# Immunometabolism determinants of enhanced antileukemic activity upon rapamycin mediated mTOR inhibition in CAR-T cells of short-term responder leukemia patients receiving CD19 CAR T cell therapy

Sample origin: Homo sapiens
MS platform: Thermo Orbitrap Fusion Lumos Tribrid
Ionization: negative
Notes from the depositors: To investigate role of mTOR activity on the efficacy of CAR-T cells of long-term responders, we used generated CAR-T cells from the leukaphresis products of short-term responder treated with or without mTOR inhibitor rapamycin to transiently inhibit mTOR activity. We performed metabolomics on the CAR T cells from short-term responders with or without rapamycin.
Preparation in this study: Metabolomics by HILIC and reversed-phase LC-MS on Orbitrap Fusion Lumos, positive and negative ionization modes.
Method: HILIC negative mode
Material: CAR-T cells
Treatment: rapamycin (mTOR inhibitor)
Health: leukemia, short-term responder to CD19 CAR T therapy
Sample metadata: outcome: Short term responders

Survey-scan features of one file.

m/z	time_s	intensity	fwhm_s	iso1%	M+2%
234.9211	729	3.5e5	24	-	-
254.9609	729	3.2e5	27	-	-
233.9242	729	3.0e5	24	-	-
334.9386	729	1.5e5	12	-	-
370.8688	729	1.5e5	22	27	-
299.0062	729	1.2e5	29	-	-
176.9495	729	1.0e5	30	-	-
276.9426	729	9.7e4	28	-	-
294.8883	729	6.8e4	23	-	-
248.9734	729	6.4e4	82	-	-
316.9801	729	6.0e4	24	-	-
381.0094	729	4.8e4	20	-	-
262.9896	729	4.5e4	16	-	-
288.9467	729	4.4e4	19	-	-
294.9422	729	4.4e4	24	-	-
316.9261	729	4.5e4	10	-	-
168.9907	730	5.1e4	10	-	-
129.0558	730	1.7e5	73	-	-
160.0251	730	4.5e4	5	-	-
288.9088	731	3.6e5	21	-	-
173.0042	731	2.7e5	3	-	-
209.9341	731	2.6e5	5	-	-
404.0144	731	2.2e5	2	-	-
116.9725	731	1.6e5	2	-	-
212.9273	731	1.4e5	9	-	-
134.8653	731	1.4e5	85	-	-
287.9115	731	1.2e5	21	-	-
175.0012	731	1.1e5	2	-	-
268.9014	731	1.1e5	21	-	-
220.9710	731	1.0e5	2	-	-
211.9309	731	9.3e4	12	-	-
364.8893	731	8.8e4	21	-	-
132.9531	731	7.0e4	4	-	-
289.9084	731	5.1e4	22	-	-
290.9051	731	5.1e4	9	-	-
270.8982	731	4.8e4	21	-	-
366.8862	731	4.5e4	12	-	-
132.8679	732	2.0e5	85	-	-
131.0351	732	2.7e5	34	-	-
94.9807	732	2.7e5	18	-	-
121.0295	732	2.0e5	11	-	-
117.9287	732	5.8e4	73	-	-
173.0455	732	5.3e4	37	-	-
116.0353	732	4.4e4	40	-	-
101.0245	733	4.0e5	4	6	-
236.9713	733	2.2e5	44	-	-
450.0410	733	1.6e5	8	-	-
293.1759	733	2.9e5	85	-	-
235.9536	733	2.2e5	26	-	-
368.0377	733	1.4e5	8	12	-
510.0619	733	1.4e5	8	19	-
263.9399	733	7.8e4	21	-	-
532.0441	733	7.4e4	8	-	-
221.1547	733	7.0e4	83	-	-
424.0334	733	6.3e4	6	-	-
274.9914	733	6.0e4	8	-	-
339.2001	733	5.9e4	23	-	-
356.9946	733	4.7e4	8	-	-
253.0095	734	1.9e5	9	-	-
444.0325	734	5.5e4	7	-	-
356.0413	734	4.6e4	3	-	-
466.0146	734	8.4e4	10	-	-
306.9606	734	6.0e4	21	-	-
119.0170	735	5.3e5	8	-	-
155.9470	735	5.5e4	26	-	-
141.0107	735	5.3e4	10	-	-
166.9838	735	9.4e4	22	-	-
152.0024	736	4.5e4	9	-	-
194.9059	736	1.4e5	58	-	-
88.0041	736	4.8e4	85	-	-
116.9286	737	4.8e5	7	-	-
72.9931	737	2.1e5	7	-	-
175.0612	737	6.1e4	16	-	-
136.8630	737	5.7e4	24	-	-
213.0017	737	5.1e4	20	-	-
127.0401	737	4.3e4	92	-	-
233.9786	737	8.0e4	10	-	-
405.0317	737	7.4e4	6	-	-
134.0473	738	6.6e4	14	-	-
118.0227	738	6.1e4	33	-	-
294.1793	738	5.5e4	49	-	-
257.0154	738	4.3e4	10	-	-
98.9720	739	5.1e5	9	-	-
232.9788	739	4.4e5	10	-	-
345.0107	739	2.2e5	6	9	-
115.0401	739	2.1e5	63	-	-
129.0558	739	1.7e5	51	-	-
313.9310	739	1.3e5	24	-	-
175.0360	739	5.7e4	4	-	-
132.0303	739	5.7e4	5	-	-
197.9938	739	5.7e4	25	-	-
210.9691	739	4.9e4	26	-	-
246.9583	739	4.9e4	23	-	-
328.9425	739	4.3e4	17	-	-
173.9575	739	3.1e5	25	15	-
156.9975	739	2.7e5	81	-	-
427.0137	739	1.4e5	5	-	-
295.0047	739	8.3e4	18	-	-
440.1327	739	5.2e4	4	-	-
290.9422	739	4.9e4	18	-	-
138.0198	740	1.1e5	113	-	-
156.9439	740	4.6e4	25	-	-
72.9931	740	2.2e5	5	-	-
221.0714	740	2.0e5	4	-	-
265.0976	740	1.8e5	4	-	-
193.0354	740	1.3e5	6	-	-
268.9421	740	6.9e4	18	-	-
231.9785	740	5.0e4	19	-	-
214.9685	740	4.6e4	24	-	-
286.9508	740	4.4e4	51	-	-
116.9286	741	4.8e5	4	-	-
146.0455	741	4.8e5	2	-	-
75.0088	741	3.7e5	89	-	-
206.0730	741	2.3e5	3	-	-
201.0255	741	1.2e5	29	-	-
267.0723	741	9.8e4	5	-	-
338.8987	741	5.1e4	8	-	-
141.0237	741	4.9e4	4	-	-
215.9600	741	4.7e4	17	-	-
171.0663	741	2.4e5	14	10	-
325.1844	741	1.5e5	24	-	-
311.1688	741	1.2e5	29	-	-
260.9755	741	9.6e4	10	-	-
369.0219	741	6.3e4	2	-	-
282.9577	741	5.3e4	18	-	-
127.0765	741	5.0e4	13	-	-
94.9807	742	4.2e5	6	-	-
168.0279	742	3.6e5	2	-	-
114.0276	742	3.3e5	2	-	-
315.0812	742	2.8e5	2	-	-
385.9638	742	2.2e5	2	-	-
228.0490	742	1.7e5	2	-	-
88.9881	742	1.7e5	2	-	-
315.0054	742	1.6e5	2	-	-
229.0119	742	1.4e5	11	-	-
253.0500	742	1.3e5	4	-	-
103.0038	742	1.3e5	16	-	-
288.1203	742	1.2e5	3	-	-
298.9317	742	8.5e4	2	-	-
442.9877	742	5.6e4	7	-	-
297.1530	742	5.5e4	13	-	-
261.9868	742	4.4e4	2	-	-
336.8875	742	5.3e5	2	-	-
347.0400	742	4.3e5	5	12	-
434.8645	742	2.9e5	3	-	-
421.0060	742	2.8e5	3	-	-
96.9603	742	1.8e5	2	-	-
363.9820	742	1.5e5	2	-	-
444.0333	742	1.3e5	3	-	-
234.9139	742	1.1e5	3	-	-
314.8805	742	1.0e5	4	-	-
252.9244	742	7.9e4	3	-	-
267.9686	742	7.3e4	2	-	-
147.0430	742	6.8e4	4	-	-
356.8618	742	6.1e4	2	-	-
133.0143	743	2.1e5	6	-	-
532.8418	743	1.3e5	3	-	-
268.9834	743	1.0e5	4	-	-
79.9574	743	9.6e4	5	-	-
445.0169	743	9.0e4	4	-	-
259.0224	743	4.9e4	4	-	-
194.0387	743	4.4e5	5	-	-
173.0093	743	2.7e5	5	-	-
113.0214	743	2.4e5	5	-	-
129.0194	743	1.7e5	6	-	-
176.9432	743	1.2e5	6	-	-
89.0213	743	7.3e4	4	-	-
439.0628	743	5.0e4	3	37	-
444.8202	743	4.6e4	4	-	-
256.9100	743	4.4e4	4	-	-
404.0536	744	2.2e5	3	11	-
198.9832	744	1.5e5	5	-	-
85.0296	744	1.5e5	5	-	-
159.9654	744	1.4e5	4	-	-
112.0122	744	1.1e5	5	-	-
96.9628	744	9.1e4	3	-	-
608.8371	744	7.7e4	5	-	-
177.0343	744	6.6e4	4	-	-
255.9129	744	5.4e4	4	-	-
138.9803	744	5.1e4	11	-	-
328.0588	744	4.7e4	4	-	-
168.9814	744	4.6e4	4	-	-
316.9678	744	4.5e4	4	-	-
158.9255	745	5.1e5	4	-	-
210.9625	745	4.2e5	3	-	-
88.9881	745	3.5e5	4	-	-
488.8777	745	2.4e5	13	-	-
186.9651	745	1.5e5	3	-	-
272.0889	745	9.9e4	3	-	-
197.8949	745	7.9e4	19	-	-
177.9403	745	5.1e4	8	-	-
278.9497	745	4.9e5	20	-	-
178.9403	745	2.3e5	15	-	-
80.9633	745	2.0e5	3	-	-
176.9265	745	1.1e5	4	-	-
586.8551	745	8.9e4	9	-	-
116.9830	745	6.1e4	27	-	-
80.9633	747	2.1e5	3	-	-
194.9321	747	6.1e4	4	-	-
194.9630	747	6.1e4	8	-	-
